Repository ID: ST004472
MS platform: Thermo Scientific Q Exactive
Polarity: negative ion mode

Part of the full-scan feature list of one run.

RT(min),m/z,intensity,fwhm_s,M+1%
4.25,107.050,1.5e5,13,-
4.25,169.007,1.1e5,25,-
4.26,422.162,8.1e5,5,25
4.26,202.090,4.6e5,8,10
4.26,161.009,4.5e5,24,-
4.26,333.091,1.8e5,8,16
4.26,531.272,1.4e5,7,-
4.26,192.049,1.1e5,8,-
4.27,556.276,4.1e5,7,-
4.27,148.040,3.7e5,17,10
4.27,381.191,1.9e5,8,-
4.28,507.272,4.6e5,6,28
4.28,129.092,5.9e5,7,10
4.28,487.127,2.6e5,8,11
4.28,509.288,2.0e5,7,42
4.28,246.991,1.1e5,12,-
4.29,224.007,1.4e5,35,-
4.30,265.075,6.4e5,7,10
4.30,267.090,4.1e5,7,-
4.30,512.267,6.4e5,22,34
4.30,255.052,2.0e5,4,-
4.30,144.970,1.6e5,10,-
4.31,195.976,5.6e5,10,-
4.31,142.973,5.0e5,9,-
4.31,193.979,4.0e5,10,-
4.31,89.969,1.9e5,9,-
4.31,334.252,1.4e5,4,24
4.31,171.102,1.3e5,9,-
4.31,222.010,1.2e5,23,-
4.32,140.976,5.2e5,11,-
4.32,87.972,2.9e5,6,-
4.32,197.973,2.5e5,11,-
4.32,74.940,1.9e5,8,-
4.32,301.982,1.1e5,8,-
4.32,248.979,1.1e5,8,-
4.32,303.979,1.1e5,7,-
4.33,101.061,5.1e5,112,5
4.33,215.014,1.6e5,12,-
4.33,531.123,2.6e5,5,31
4.33,261.033,1.7e5,4,-
4.34,586.124,1.4e5,4,48
4.35,515.286,4.0e5,15,-
4.35,533.120,2.7e5,6,28
4.35,480.116,2.5e5,5,-
4.35,975.276,1.2e5,7,-
4.35,426.183,1.1e5,5,-
4.35,840.530,3.7e5,5,59
4.35,864.575,1.2e5,5,-
4.35,345.087,1.1e5,10,-
4.36,71.013,5.4e5,10,-
4.36,976.270,3.0e5,7,-
4.36,183.066,3.0e5,22,-
4.36,147.066,2.8e5,21,-
4.36,467.156,1.2e5,9,-
4.37,816.530,6.1e5,6,53
4.37,887.292,4.1e5,21,53
4.37,974.273,2.6e5,26,-
4.37,840.574,2.1e5,6,57
4.37,886.794,1.4e5,3,-
4.37,923.268,1.1e5,3,52
4.37,117.019,4.9e5,7,9
4.37,885.293,4.8e5,21,-
4.37,251.037,2.6e5,5,-
4.38,407.426,3.1e5,3,-
4.38,192.066,2.7e5,14,-
4.39,73.029,6.0e5,3,5
4.39,333.110,1.5e5,6,-
4.39,229.057,1.2e5,13,-
4.39,119.017,6.5e5,2,-
4.39,245.043,1.1e5,7,-
4.40,101.024,4.3e5,10,-
4.40,96.970,3.6e5,31,-
4.40,886.296,3.6e5,21,-
4.40,365.245,3.5e5,8,-
4.40,115.040,2.5e5,3,-
4.40,178.051,1.5e5,13,-
4.40,315.096,1.3e5,7,-
4.40,171.056,1.2e5,6,-
4.40,175.001,2.5e5,12,-
4.40,393.277,2.3e5,7,-
4.40,252.941,2.1e5,11,-
4.41,92.928,9.6e5,4,-
4.41,126.905,5.5e5,9,-
4.41,367.165,5.0e5,15,-
4.41,329.152,3.8e5,11,-
4.41,89.024,7.6e5,3,-
4.41,94.980,4.7e5,12,-
4.41,313.099,3.8e5,7,9
4.41,198.954,3.6e5,13,-
4.41,852.319,3.5e5,18,-
4.41,121.040,3.0e5,16,-
4.41,115.040,2.5e5,5,-
4.41,278.975,2.4e5,9,-
4.41,243.046,2.2e5,9,-
4.41,147.032,1.7e5,11,-
4.41,275.981,1.5e5,8,-
4.42,168.066,8.0e5,12,-
4.42,85.999,6.7e5,3,-
4.42,144.045,6.6e5,3,-
4.42,367.243,2.0e5,7,-
